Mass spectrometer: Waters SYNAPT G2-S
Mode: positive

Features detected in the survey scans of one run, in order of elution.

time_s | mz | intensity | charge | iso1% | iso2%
10 | 614.179 | 4.2e2 | - | - | -
11 | 281.088 | 4.3e2 | - | - | -
13 | 402.411 | 4.9e2 | - | - | -
13 | 422.467 | 4.0e2 | - | - | -
14 | 356.070 | 3.9e2 | - | - | -
15 | 538.162 | 5.6e2 | 1 | 42 | -
18 | 763.222 | 3.7e2 | 1 | 43 | -
19 | 104.992 | 5.0e2 | - | - | -
22 | 803.234 | 4.8e2 | 1 | 34 | -
22 | 335.336 | 4.5e2 | - | - | -
22 | 368.422 | 4.4e2 | - | - | -
23 | 502.497 | 3.5e2 | 1 | 49 | -
25 | 500.481 | 4.2e2 | - | - | -
26 | 780.150 | 1.1e3 | - | - | -
27 | 800.246 | 1.4e3 | - | - | -
28 | 782.147 | 5.7e2 | - | - | -
28 | 402.406 | 4.9e2 | - | - | -
28 | 460.477 | 4.6e2 | - | - | -
29 | 801.247 | 1.4e3 | 1 | 28 | -
30 | 366.409 | 4.4e2 | - | - | -
31 | 762.224 | 7.4e2 | - | - | -
34 | 663.449 | 1.2e3 | - | - | -
34 | 149.024 | 9.4e2 | - | - | -
34 | 802.244 | 6.7e2 | - | - | -
34 | 781.156 | 4.2e2 | - | - | -
35 | 429.087 | 3.4e2 | - | - | -
37 | 233.151 | 6.8e2 | - | - | -
38 | 137.060 | 1.3e3 | - | - | -
38 | 178.122 | 1.1e3 | - | - | -
38 | 415.036 | 8.7e2 | 1 | 31 | 23
38 | 512.413 | 8.5e2 | - | - | -
38 | 526.429 | 8.2e2 | - | - | -
38 | 837.232 | 5.3e2 | - | - | -
38 | 237.146 | 4.7e2 | - | - | -
38 | 131.049 | 4.4e2 | - | - | -
38 | 277.216 | 3.7e2 | - | - | -
38 | 135.080 | 3.3e2 | - | - | -
39 | 207.149 | 1.7e3 | - | - | -
39 | 105.070 | 1.6e3 | - | - | -
39 | 109.101 | 1.1e3 | - | - | -
39 | 176.107 | 6.7e2 | - | - | -
39 | 148.075 | 6.6e2 | - | - | -
39 | 127.112 | 6.4e2 | - | - | -
39 | 192.138 | 5.8e2 | - | - | -
39 | 836.246 | 4.9e2 | - | - | -
39 | 138.056 | 4.3e2 | - | - | -
39 | 135.117 | 3.9e2 | - | - | -
39 | 151.111 | 3.4e2 | - | - | -
40 | 249.145 | 1.5e3 | - | - | -
40 | 233.111 | 1.1e3 | - | - | -
40 | 223.130 | 8.5e2 | - | - | -
40 | 225.104 | 6.7e2 | - | - | -
40 | 265.141 | 6.5e2 | - | - | -
40 | 294.242 | 6.2e2 | - | - | -
40 | 148.077 | 5.9e2 | - | - | -
40 | 126.055 | 5.7e2 | - | - | -
40 | 173.132 | 5.5e2 | - | - | -
40 | 147.117 | 5.0e2 | - | - | -
40 | 191.143 | 5.0e2 | - | - | -
40 | 131.085 | 4.4e2 | - | - | -
40 | 204.101 | 3.5e2 | - | - | -
40 | 181.170 | 3.4e2 | - | - | -
41 | 176.070 | 1.2e3 | - | - | -
41 | 836.234 | 1.2e3 | - | - | -
41 | 402.408 | 6.0e2 | - | - | -
41 | 688.206 | 5.5e2 | - | - | -
42 | 153.055 | 1.3e3 | - | - | -
42 | 160.077 | 7.3e2 | - | - | -
42 | 194.118 | 4.8e2 | - | - | -
42 | 542.565 | 3.3e2 | - | - | -
42 | 472.449 | 3.2e2 | - | - | -
43 | 246.112 | 1.4e3 | - | - | -
43 | 273.954 | 1.2e3 | - | - | -
43 | 168.066 | 1.1e3 | - | - | -
43 | 165.102 | 8.4e2 | - | - | -
43 | 152.071 | 7.0e2 | - | - | -
43 | 763.213 | 5.5e2 | - | - | -
43 | 133.075 | 3.5e2 | - | - | -
44 | 225.159 | 1.0e3 | - | - | -
44 | 130.160 | 4.3e2 | - | - | -
45 | 181.097 | 1.6e3 | - | - | -
45 | 295.187 | 1.1e3 | - | - | -
45 | 196.096 | 1.0e3 | - | - | -
45 | 309.167 | 9.2e2 | - | - | -
45 | 121.064 | 8.8e2 | - | - | -
45 | 315.086 | 5.2e2 | - | - | -
45 | 311.161 | 3.8e2 | - | - | -
46 | 146.060 | 1.6e3 | - | - | -
46 | 140.071 | 1.4e3 | - | - | -
46 | 423.198 | 1.4e3 | - | - | -
46 | 199.108 | 9.0e2 | - | - | -
46 | 179.154 | 6.2e2 | - | - | -
46 | 179.118 | 4.5e2 | - | - | -
46 | 221.083 | 4.3e2 | - | - | -
47 | 361.080 | 9.5e2 | - | - | -
47 | 799.243 | 8.0e2 | - | - | -
47 | 212.236 | 3.7e2 | - | - | -
48 | 190.086 | 1.6e3 | - | - | -
48 | 223.141 | 1.4e3 | - | - | -
48 | 180.102 | 5.3e2 | - | - | -
